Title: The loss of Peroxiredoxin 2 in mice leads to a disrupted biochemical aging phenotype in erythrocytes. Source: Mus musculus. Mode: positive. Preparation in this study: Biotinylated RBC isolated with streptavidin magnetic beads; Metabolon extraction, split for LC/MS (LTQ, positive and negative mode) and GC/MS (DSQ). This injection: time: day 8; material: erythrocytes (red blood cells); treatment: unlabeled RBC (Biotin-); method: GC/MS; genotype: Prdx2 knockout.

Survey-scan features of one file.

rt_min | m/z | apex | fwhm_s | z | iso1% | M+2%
10.17 | 143.1 | 8.4e4 | 1 | - | - | -
10.17 | 157.9 | 8.0e4 | 1 | - | - | -
10.17 | 172.3 | 6.7e4 | 1 | - | - | -
10.17 | 141.0 | 1.0e5 | 1 | - | - | -
10.17 | 149.2 | 8.0e4 | 1 | - | - | -
10.17 | 133.1 | 8.0e4 | 4 | - | - | -
10.18 | 72.2 | 1.3e5 | 2 | - | - | -
10.19 | 281.3 | 9.1e4 | 2 | - | - | -
10.19 | 148.1 | 9.0e4 | 2 | - | - | -
10.20 | 191.2 | 8.1e4 | 2 | - | - | -
10.20 | 217.3 | 8.4e4 | 1 | - | - | -
10.20 | 205.4 | 6.9e4 | 3 | - | - | -
10.22 | 55.1 | 6.8e4 | 1 | - | - | -
10.25 | 72.5 | 1.0e5 | 3 | - | - | -
10.28 | 191.0 | 8.2e4 | 2 | - | - | -
10.29 | 146.8 | 1.6e5 | 2 | - | - | -
10.29 | 96.0 | 9.1e4 | 2 | - | - | -
10.32 | 72.2 | 8.5e4 | 2 | - | - | -
10.33 | 69.2 | 8.9e4 | 1 | - | - | -
10.33 | 217.1 | 1.0e5 | 3 | - | - | -
10.34 | 208.2 | 1.6e5 | 2 | - | - | -
10.34 | 74.0 | 8.6e4 | 2 | - | - | -
10.34 | 75.1 | 2.0e5 | 1 | - | - | -
10.34 | 285.3 | 1.5e5 | 1 | 1 | 11 | -
10.34 | 117.1 | 1.4e5 | 1 | - | - | -
10.34 | 129.2 | 9.8e4 | 2 | - | - | -
10.34 | 191.1 | 9.5e4 | 4 | - | - | -
10.34 | 116.3 | 6.7e4 | 2 | - | - | -
10.36 | 72.3 | 6.9e4 | 2 | - | - | -
10.36 | 280.9 | 1.2e5 | 1 | - | - | -
10.37 | 146.5 | 8.3e4 | 2 | - | - | -
10.38 | 299.2 | 6.8e4 | 1 | - | - | -
10.41 | 206.4 | 1.1e5 | 1 | - | - | -
10.42 | 327.1 | 2.3e5 | 1 | - | - | -
10.42 | 405.2 | 1.5e5 | 1 | - | - | -
10.42 | 253.1 | 6.6e4 | 1 | - | - | -
10.42 | 156.2 | 1.3e5 | 1 | 1 | 17 | -
10.42 | 328.1 | 1.2e5 | 1 | - | - | -
10.42 | 406.1 | 7.0e4 | 2 | - | - | -
10.44 | 77.1 | 1.2e5 | 1 | - | - | -
10.46 | 149.0 | 1.1e5 | 2 | - | - | -
10.46 | 264.1 | 1.6e5 | 1 | 1 | 25 | -
10.47 | 72.2 | 1.1e5 | 1 | - | - | -
10.47 | 75.0 | 1.4e5 | 4 | - | - | -
10.50 | 146.7 | 1.8e5 | 2 | - | - | -
10.51 | 209.1 | 8.1e4 | 5 | 1 | 26 | 20
10.51 | 428.3 | 9.7e4 | 1 | 1 | 23 | -
10.52 | 188.2 | 1.4e5 | 1 | - | - | -
10.52 | 146.3 | 6.7e4 | 1 | - | - | -
10.53 | 191.1 | 8.6e4 | 1 | - | - | -
10.57 | 204.1 | 7.2e4 | 1 | - | - | -
10.60 | 281.2 | 1.2e5 | 1 | - | - | -
10.60 | 98.2 | 7.4e4 | 1 | - | - | -
10.61 | 132.9 | 2.8e5 | 2 | - | - | -
10.61 | 55.1 | 2.5e5 | 1 | - | - | -
10.61 | 105.1 | 2.5e5 | 1 | - | - | -
10.61 | 104.0 | 1.9e5 | 1 | - | - | -
10.61 | 65.1 | 1.9e5 | 1 | - | - | -
10.61 | 78.1 | 1.4e5 | 2 | - | - | -
10.61 | 117.0 | 1.3e5 | 1 | - | - | -
10.61 | 119.2 | 1.1e5 | 1 | - | - | -
10.61 | 103.0 | 8.8e4 | 1 | - | - | -
10.61 | 89.6 | 8.2e4 | 2 | - | - | -
10.61 | 57.1 | 3.3e5 | 1 | - | - | -
10.61 | 90.2 | 2.2e5 | 1 | - | - | -
10.61 | 133.3 | 2.1e5 | 2 | - | - | -
10.61 | 77.1 | 1.3e5 | 1 | - | - | -
10.61 | 69.2 | 1.2e5 | 1 | - | - | -
10.61 | 56.1 | 1.1e5 | 1 | - | - | -
10.61 | 71.2 | 1.0e5 | 1 | - | - | -
10.61 | 79.1 | 8.7e4 | 1 | - | - | -
10.61 | 106.0 | 8.4e4 | 1 | - | - | -
10.61 | 134.2 | 8.0e4 | 1 | - | - | -
10.61 | 115.0 | 7.3e4 | 1 | - | - | -
10.61 | 76.2 | 7.1e4 | 1 | - | - | -
10.62 | 71.0 | 1.0e5 | 2 | - | - | -
10.62 | 206.4 | 1.4e5 | 3 | - | - | -
10.70 | 209.2 | 9.8e4 | 2 | - | - | -
10.73 | 153.9 | 3.1e5 | 2 | - | - | -
10.73 | 154.3 | 2.0e5 | 2 | - | - | -
10.73 | 254.2 | 1.7e5 | 1 | 1 | 23 | 21
10.73 | 127.2 | 8.2e4 | 2 | - | - | -
10.73 | 219.4 | 7.1e4 | 1 | - | - | -
10.74 | 173.3 | 2.5e5 | 1 | - | - | -
10.74 | 129.2 | 2.2e5 | 2 | - | - | -
10.74 | 201.2 | 1.9e5 | 1 | - | - | -
10.74 | 102.0 | 1.6e5 | 1 | - | - | -
10.74 | 146.3 | 1.3e5 | 2 | - | - | -
10.74 | 77.1 | 1.1e5 | 1 | - | - | -
10.74 | 55.1 | 1.0e5 | 1 | - | - | -
10.74 | 215.0 | 9.9e4 | 1 | - | - | -
10.74 | 116.1 | 9.0e4 | 1 | - | - | -
10.74 | 103.0 | 8.9e4 | 2 | - | - | -
10.74 | 126.0 | 8.6e4 | 1 | - | - | -
10.74 | 67.1 | 8.3e4 | 1 | - | - | -
10.74 | 171.4 | 8.0e4 | 1 | - | - | -
10.74 | 60.1 | 7.3e4 | 2 | - | - | -
10.74 | 151.1 | 7.3e4 | 2 | - | - | -
10.74 | 87.1 | 7.2e4 | 1 | - | - | -
10.74 | 274.3 | 7.2e4 | 1 | - | - | -
